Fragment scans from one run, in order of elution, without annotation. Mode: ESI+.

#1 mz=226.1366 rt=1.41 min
185.1024 [44] 175.1177 [102] 152.0782 [59] 147.0437 [160] 137.0770 [93] 136.0750 [1000] 132.0997 [100] 129.1014 [60] 120.0813 [58] 119.0487 [275] 107.0465 [54] 92.0572 [51] 91.0528 [156] 86.0963 [195]

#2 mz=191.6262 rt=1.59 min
178.1319 [63] 177.0563 [85] 167.0648 [66] 156.0817 [94] 149.1031 [58] 144.9931 [83] 126.0775 [99] 112.0807 [55] 111.0735 [63] 111.0560 [74] 110.0708 [1000] 86.0958 [981] 83.0593 [130] 79.0501 [107]

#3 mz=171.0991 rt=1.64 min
171.0988 [1000] 153.0064 [25] 143.1164 [55] 139.1193 [23] 130.0560 [22] 129.1011 [19] 116.0535 [35] 98.0687 [17] 86.0961 [242]

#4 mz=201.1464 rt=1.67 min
185.1146 [26] 183.1503 [35] 175.1186 [233] 158.0913 [38] 157.0739 [25] 156.1044 [25] 132.1003 [92] 120.0786 [105] 116.0682 [46] 112.0867 [105] 110.0717 [43] 87.0984 [85] 86.0956 [1000] 76.0384 [35]

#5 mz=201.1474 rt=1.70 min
201.1485 [55] 185.1040 [60] 175.1180 [215] 140.0811 [50] 129.1011 [35] 127.0933 [44] 120.0846 [55] 115.0895 [43] 114.0510 [37] 112.0866 [81] 102.0415 [33] 87.1006 [81] 86.0957 [1000] 86.0595 [37]

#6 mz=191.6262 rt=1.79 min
178.1345 [105] 173.0326 [44] 170.0718 [66] 168.1268 [33] 156.0773 [29] 147.0589 [33] 145.0824 [33] 135.1000 [44] 132.1020 [31] 111.0732 [44] 110.0705 [1000] 93.0454 [102] 86.0962 [656] 83.0560 [82]

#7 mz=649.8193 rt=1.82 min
649.8190 [789] 542.2641 [108] 541.7639 [132] 493.7399 [123] 493.2379 [198] 413.1625 [119] 349.1618 [96] 315.1737 [122] 314.1710 [1000] 285.1018 [160] 235.1171 [125] 221.1035 [182] 217.1182 [453] 110.0706 [120]

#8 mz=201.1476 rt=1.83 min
185.1051 [65] 175.1198 [152] 175.0898 [22] 166.1211 [25] 158.0916 [29] 157.1056 [33] 156.0869 [27] 140.0822 [34] 132.1026 [44] 132.0838 [22] 115.0848 [34] 112.0872 [63] 87.0979 [28] 86.0959 [1000]

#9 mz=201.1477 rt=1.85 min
201.1469 [34] 185.1017 [54] 175.1204 [83] 166.1230 [27] 158.0948 [31] 143.0820 [40] 132.1007 [72] 130.0982 [22] 112.0866 [69] 98.0596 [21] 87.0987 [56] 86.0961 [1000]

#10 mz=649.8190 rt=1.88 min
649.8186 [808] 541.7629 [161] 493.7374 [105] 493.2366 [211] 413.1591 [162] 388.1663 [100] 349.1597 [104] 315.1744 [209] 314.1700 [1000] 285.1010 [190] 235.1184 [144] 221.1031 [222] 217.1176 [459] 110.0708 [113]

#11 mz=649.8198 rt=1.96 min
649.8177 [694] 493.7379 [90] 493.2374 [267] 413.1598 [140] 388.1694 [96] 363.1763 [75] 315.1750 [146] 314.1702 [1000] 285.1018 [153] 235.1199 [116] 221.1041 [194] 217.1175 [383] 152.0537 [75] 110.0707 [148]

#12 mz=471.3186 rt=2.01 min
301.1523 [35] 246.1886 [145] 245.1863 [1000] 243.1333 [62] 227.1383 [87] 225.1241 [53] 199.1783 [31] 197.1271 [38] 132.1018 [50] 129.1026 [40] 87.0988 [56] 86.0962 [607] 84.0793 [41] 84.0439 [35]

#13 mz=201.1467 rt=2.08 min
201.1482 [33] 194.1161 [23] 185.1016 [125] 175.1185 [199] 157.1087 [22] 132.0999 [96] 115.0850 [45] 112.0867 [119] 87.0979 [45] 86.0958 [1000]

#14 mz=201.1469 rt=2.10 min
185.1029 [85] 175.1183 [250] 157.1087 [35] 143.0814 [34] 132.1008 [105] 116.0714 [31] 115.0851 [39] 112.0857 [109] 95.0599 [25] 87.0994 [53] 86.0952 [1000]

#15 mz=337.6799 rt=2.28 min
268.1662 [65] 261.1234 [127] 245.1324 [104] 244.1297 [1000] 233.1280 [214] 227.1024 [151] 171.1124 [157] 147.0766 [229] 144.1215 [62] 143.1181 [858] 136.0746 [148] 130.0502 [115] 120.0813 [48] 84.0432 [69]

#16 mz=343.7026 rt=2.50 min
310.2039 [101] 230.1567 [105] 229.1559 [1000] 214.1305 [633] 213.1571 [152] 186.1349 [188] 185.1641 [282] 183.1504 [129] 169.1081 [130] 156.0930 [267] 142.0978 [302] 112.0873 [240] 87.0991 [108] 86.0958 [393]

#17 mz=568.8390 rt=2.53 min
468.2451 [83] 401.2406 [43] 339.2011 [54] 232.1019 [44] 231.1165 [184] 231.0990 [234] 230.1134 [1000] 226.1187 [160] 213.0839 [62] 198.1232 [78] 129.1014 [121] 120.0816 [50] 115.0856 [50] 86.0979 [111]

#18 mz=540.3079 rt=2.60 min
537.3037 [105] 417.7372 [114] 308.1945 [99] 228.1335 [210] 216.1402 [135] 215.1380 [1000] 211.1418 [82] 201.1405 [78] 200.1381 [684] 195.1118 [72] 183.1474 [111] 155.1169 [140] 141.1001 [75] 86.0958 [248]

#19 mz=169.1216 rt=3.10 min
169.1193 [1000] 152.1146 [73] 151.1049 [57] 151.0102 [52] 143.0352 [60] 141.0962 [60] 140.1251 [57] 133.0641 [75] 128.9847 [49] 126.0520 [75] 125.1071 [57] 124.1065 [52] 109.0619 [52] 96.0824 [80]

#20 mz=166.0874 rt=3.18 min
149.1023 [119] 125.9863 [68] 123.0414 [111] 120.0794 [1000] 109.0292 [98] 107.0434 [115] 99.0645 [102] 95.0560 [98] 95.0087 [119] 93.0695 [102] 84.9584 [443]

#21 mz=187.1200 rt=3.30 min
187.1165 [1000] 168.0370 [136] 164.8338 [102] 164.1071 [102] 164.0377 [123] 163.9673 [131] 154.0791 [165] 153.0886 [110] 152.0663 [123] 147.0612 [131] 146.0551 [97] 145.0297 [110] 109.1044 [119] 84.9584 [119]

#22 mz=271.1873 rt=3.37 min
271.1870 [1000] 256.2612 [48] 255.1723 [64] 255.1502 [36] 230.1526 [51] 220.1236 [51] 215.0298 [36] 167.1425 [43] 151.1116 [38] 140.0767 [53] 137.0940 [38] 131.0930 [61] 103.0533 [36] 85.0418 [35]

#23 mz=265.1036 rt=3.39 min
265.1050 [1000] 254.8435 [66] 243.1158 [107] 201.0770 [63] 201.0100 [82] 193.0848 [164] 186.0058 [57] 164.0763 [60] 155.1490 [94] 135.0038 [94] 121.0982 [69] 108.0784 [72] 86.0968 [123] 85.0619 [104]

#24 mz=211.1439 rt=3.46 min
211.1447 [1000] 209.1305 [25] 201.0791 [21] 190.0809 [29] 184.9518 [33] 183.1526 [64] 167.1509 [26] 154.0757 [26] 133.0166 [21] 122.0748 [24] 120.0831 [28] 98.0601 [60] 97.0624 [29] 86.0976 [234]

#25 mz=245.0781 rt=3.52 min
245.0773 [1000] 225.0388 [145] 223.1298 [128] 213.1183 [137] 202.1279 [141] 185.0895 [132] 181.0980 [141] 130.9972 [141] 130.0674 [115] 126.0680 [123] 125.0711 [137] 120.0791 [234] 98.0652 [172] 95.0360 [194]

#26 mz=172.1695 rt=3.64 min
172.1669 [1000] 151.0652 [79] 151.0133 [58] 150.0073 [41] 148.9572 [61] 132.0025 [102] 131.0009 [67] 130.0424 [61] 122.9703 [67] 102.0922 [50] 88.9825 [108]

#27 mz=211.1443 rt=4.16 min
211.1453 [1000] 197.1099 [46] 193.0783 [39] 183.1510 [52] 156.9782 [46] 155.0785 [66] 154.0719 [46] 138.1241 [39] 135.1237 [50] 114.0910 [52] 98.0569 [73] 97.0716 [59] 86.1064 [43] 86.0958 [41]

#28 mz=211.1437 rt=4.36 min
211.1463 [1000] 195.1185 [68] 194.1235 [78] 183.1510 [81] 182.1344 [100] 170.0121 [74] 155.1460 [61] 152.0408 [52] 124.9905 [50] 114.0997 [57] 98.0580 [59] 96.0402 [63] 87.0970 [57] 86.0955 [111]

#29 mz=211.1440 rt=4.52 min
211.1449 [1000] 185.1298 [70] 184.1351 [50] 183.1463 [120] 165.0058 [57] 155.1506 [43] 148.9840 [50] 130.9368 [59] 128.0895 [46] 98.0597 [193] 98.0329 [78] 97.0999 [43] 97.0610 [52] 86.0929 [107]

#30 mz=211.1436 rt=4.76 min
211.1458 [1000] 207.0399 [110] 194.0284 [124] 184.1551 [151] 181.0766 [161] 178.0759 [119] 169.0172 [128] 160.0220 [124] 153.1553 [156] 98.0590 [106] 95.0853 [92] 86.0992 [128] 86.0582 [101] 84.0805 [138]

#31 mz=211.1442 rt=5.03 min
211.1448 [1000] 183.1506 [126] 179.0606 [59] 168.1454 [40] 167.0625 [46] 154.0769 [55] 138.1270 [44] 137.0572 [46] 137.0027 [57] 135.0921 [38] 130.9986 [50] 110.0607 [63] 98.0596 [166] 86.0981 [44]

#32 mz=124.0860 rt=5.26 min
124.0856 [1000] 96.0680 [83]

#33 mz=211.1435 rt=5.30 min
211.1405 [1000] 181.0734 [63] 179.0689 [88] 175.0849 [74] 175.0189 [77] 164.0853 [109] 154.0643 [77] 143.0397 [70] 133.9628 [53] 128.9846 [67] 98.0592 [168] 94.0624 [77] 87.1050 [95] 86.0946 [523]

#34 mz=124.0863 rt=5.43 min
124.0886 [1000] 107.0592 [103] 99.9458 [66] 90.9520 [85] 84.9620 [59] 83.0566 [158] 79.0180 [96]

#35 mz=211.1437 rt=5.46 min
211.1457 [1000] 194.0535 [95] 187.1106 [67] 183.1505 [178] 156.8918 [48] 155.1482 [70] 155.0798 [95] 140.1453 [73] 138.1306 [63] 86.0955 [133]

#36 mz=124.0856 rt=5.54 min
124.0858 [1000] 106.0723 [51] 92.0300 [81] 83.0598 [46]

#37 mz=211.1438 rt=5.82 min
211.1459 [1000] 193.0051 [102] 187.1138 [93] 185.1626 [57] 183.1452 [105] 169.0636 [105] 168.1109 [72] 138.1271 [60] 132.1008 [72] 110.0612 [75] 98.9730 [66] 98.0593 [166] 86.0942 [301] 83.0204 [72]

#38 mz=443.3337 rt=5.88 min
443.3349 [1000] 420.1451 [49] 357.3513 [46] 355.9639 [44] 353.1893 [53] 291.0207 [40] 289.1751 [49] 281.0901 [39] 236.0308 [39] 230.0164 [44] 226.1237 [37] 208.9806 [42] 111.0717 [60] 110.0670 [39]

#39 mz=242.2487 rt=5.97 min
242.2488 [1000] 230.8683 [56] 227.0271 [92] 225.1645 [61] 223.1071 [59] 206.0240 [89] 200.1174 [69] 197.1325 [127] 195.9903 [64] 181.1094 [66] 142.0443 [69] 120.0432 [59] 102.0559 [66] 74.9302 [56]

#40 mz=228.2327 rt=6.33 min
228.2351 [1000] 209.0925 [93] 187.0864 [127] 186.9801 [89] 181.1701 [97] 181.1310 [72] 157.8860 [59] 113.0589 [97] 95.0846 [101] 86.0999 [198]

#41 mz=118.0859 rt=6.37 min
118.0854 [1000] 94.9445 [111]

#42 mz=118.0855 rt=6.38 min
118.0853 [1000] 76.9339 [110]

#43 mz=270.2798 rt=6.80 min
270.2814 [1000] 253.1022 [52] 248.9177 [67] 240.1871 [52] 217.9836 [86] 211.1412 [97] 195.1293 [116] 172.1716 [97] 141.0973 [60] 137.0612 [109] 121.0580 [82] 85.1010 [75]

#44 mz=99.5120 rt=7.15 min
97.0089 [664] 89.0030 [108] 88.0036 [1000] 78.9986 [273]

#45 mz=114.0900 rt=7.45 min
114.0902 [1000] 111.0068 [148] 108.0092 [110] 102.9417 [69] 99.9942 [97] 80.9935 [100]

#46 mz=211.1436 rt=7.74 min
211.1407 [1000] 185.9219 [67] 149.1238 [86] 139.0403 [75] 138.1271 [135] 135.1156 [90] 125.0711 [71] 98.0596 [90] 86.0965 [217] 86.0599 [112]

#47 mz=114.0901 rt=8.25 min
114.0895 [1000] 99.9953 [129] 92.9536 [107] 91.0004 [124] 90.0002 [267] 81.9944 [129] 79.0511 [93]

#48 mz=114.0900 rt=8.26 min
114.0887 [1000] 102.9510 [73] 89.9832 [44] 89.8660 [73] 84.9963 [126]

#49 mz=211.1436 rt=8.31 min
211.1451 [1000] 196.0772 [62] 185.1555 [56] 183.1440 [183] 171.0839 [73] 154.0742 [116] 153.1205 [46] 150.1047 [38] 141.0575 [73] 126.0922 [38] 111.1122 [62] 100.0727 [140] 98.0606 [73] 86.0980 [151]

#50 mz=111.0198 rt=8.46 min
106.0132 [303] 103.9274 [62] 101.0133 [79] 100.0064 [131] 99.0093 [77] 98.9967 [45] 98.0060 [179] 97.0091 [1000] 93.0014 [107] 88.9999 [139] 88.0041 [836] 83.9955 [308] 79.9969 [166] 78.9980 [213]

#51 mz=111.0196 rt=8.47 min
104.9579 [125] 101.9485 [67] 100.0153 [88] 98.0037 [619] 97.0097 [368] 93.0572 [113] 93.0000 [50] 89.0018 [331] 88.0040 [448] 83.9945 [297] 80.0496 [100] 79.9955 [138] 78.9990 [1000]

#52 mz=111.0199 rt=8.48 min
106.0141 [87] 101.0069 [64] 98.9970 [120] 97.0900 [103] 97.0101 [724] 93.0010 [131] 91.9860 [84] 89.0023 [140] 88.0040 [1000] 87.0037 [75] 84.9948 [204] 83.9968 [145] 79.9973 [84] 78.9995 [604]

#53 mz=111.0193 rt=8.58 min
106.0129 [140] 101.0125 [62] 97.9968 [31] 97.0095 [542] 93.0008 [73] 89.0039 [96] 88.8829 [41] 88.0034 [1000] 84.9930 [83] 83.9956 [62] 79.9960 [52] 78.9990 [469]

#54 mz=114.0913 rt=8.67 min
114.0899 [1000] 83.0606 [116]

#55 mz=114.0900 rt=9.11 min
114.0900 [1000] 90.0000 [130] 89.9859 [94] 86.0583 [126] 83.0588 [87] 74.9395 [87]

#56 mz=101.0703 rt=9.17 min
101.0710 [1000] 98.0059 [107]

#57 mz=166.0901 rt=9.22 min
149.0785 [68] 148.0881 [143] 147.0927 [156] 125.0860 [58] 124.0868 [432] 123.0875 [194] 123.0418 [58] 121.0838 [92] 120.0816 [1000] 109.0567 [54] 107.0476 [54] 85.0414 [78] 84.0783 [61] 83.0631 [95]

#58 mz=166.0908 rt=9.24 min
150.0769 [123] 148.0878 [194] 136.1043 [90] 126.0784 [77] 125.0842 [313] 125.0662 [126] 124.0884 [339] 123.0925 [113] 121.0831 [126] 120.0823 [1000] 103.0311 [87] 84.0546 [74] 84.0397 [90] 83.0636 [113]

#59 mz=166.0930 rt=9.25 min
166.0926 [1000] 150.1022 [56] 148.1134 [115] 148.0845 [105] 141.0657 [51] 125.0820 [91] 125.0466 [89] 124.0832 [187] 121.0848 [72] 121.0483 [140] 120.0799 [776] 109.0606 [51] 83.0570 [154] 82.0560 [49]

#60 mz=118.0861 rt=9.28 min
118.0852 [1000] 94.9430 [74]

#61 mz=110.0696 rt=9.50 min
110.0701 [1000] 106.0042 [63] 97.9978 [83] 97.0089 [254] 93.0449 [65] 93.0011 [73] 88.0242 [75] 88.0036 [309] 87.0026 [75] 83.9943 [63]

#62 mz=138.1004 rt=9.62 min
138.1027 [1000] 123.0755 [83] 113.9122 [92] 112.0745 [146] 111.0656 [102] 103.0568 [83] 97.0761 [155] 81.0710 [184]

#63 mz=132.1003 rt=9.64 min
132.1008 [239] 123.9544 [62] 121.9649 [162] 115.9629 [50] 111.0169 [109] 109.0185 [41] 102.9411 [74] 99.9996 [97] 98.0008 [100] 88.0041 [195] 87.1000 [180] 86.0956 [1000] 78.9993 [74]

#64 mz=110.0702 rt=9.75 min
110.0696 [1000] 100.9932 [56] 100.0117 [54] 97.0092 [247] 85.0380 [52] 83.9985 [58] 78.9990 [400]

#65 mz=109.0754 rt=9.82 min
109.0746 [1000] 88.0004 [60]

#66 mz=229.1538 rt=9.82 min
229.1530 [1000] 227.1071 [55] 211.1271 [34] 211.0827 [40] 184.0876 [44] 183.1524 [74] 174.0990 [36] 164.9645 [44] 151.1539 [46] 145.0767 [50] 119.9794 [34] 116.9578 [32] 116.9395 [40] 86.0979 [219]

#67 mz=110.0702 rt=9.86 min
110.0710 [1000] 106.0121 [140] 88.9996 [144] 83.9976 [70] 78.9984 [136]

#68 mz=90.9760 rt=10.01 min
89.0011 [274] 88.0041 [1000] 83.9945 [32] 79.9974 [88] 78.9977 [322] 77.9984 [24]

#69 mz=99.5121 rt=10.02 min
98.0038 [184] 97.0091 [645] 96.0070 [71] 93.9925 [30] 93.0014 [124] 91.0040 [39] 89.0018 [212] 88.9625 [37] 88.0038 [1000] 87.0025 [361] 83.9967 [215] 79.9963 [143] 78.9987 [445] 77.9984 [177]

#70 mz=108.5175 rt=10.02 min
100.9441 [26] 99.9477 [54] 98.0131 [28] 97.0093 [53] 96.0101 [142] 95.0105 [50] 91.9850 [23] 90.9851 [20] 87.0039 [1000] 86.0063 [85] 85.0053 [33] 82.9971 [133] 78.9986 [40] 77.9994 [390]

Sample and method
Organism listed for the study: Homo sapiens
Instrument: maXis
Run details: method: C18 reverse phase, positive ESI, maXis Impact HD; strain: Streptococcus sp. AS20; medium: reinforced clostridial medium; setting: aerobic; material: culture supernatant; extract: SPE, 100% methanol elution
Dataset: HMP cultures full set
Tags: bacteria, cultures, gut
Accession: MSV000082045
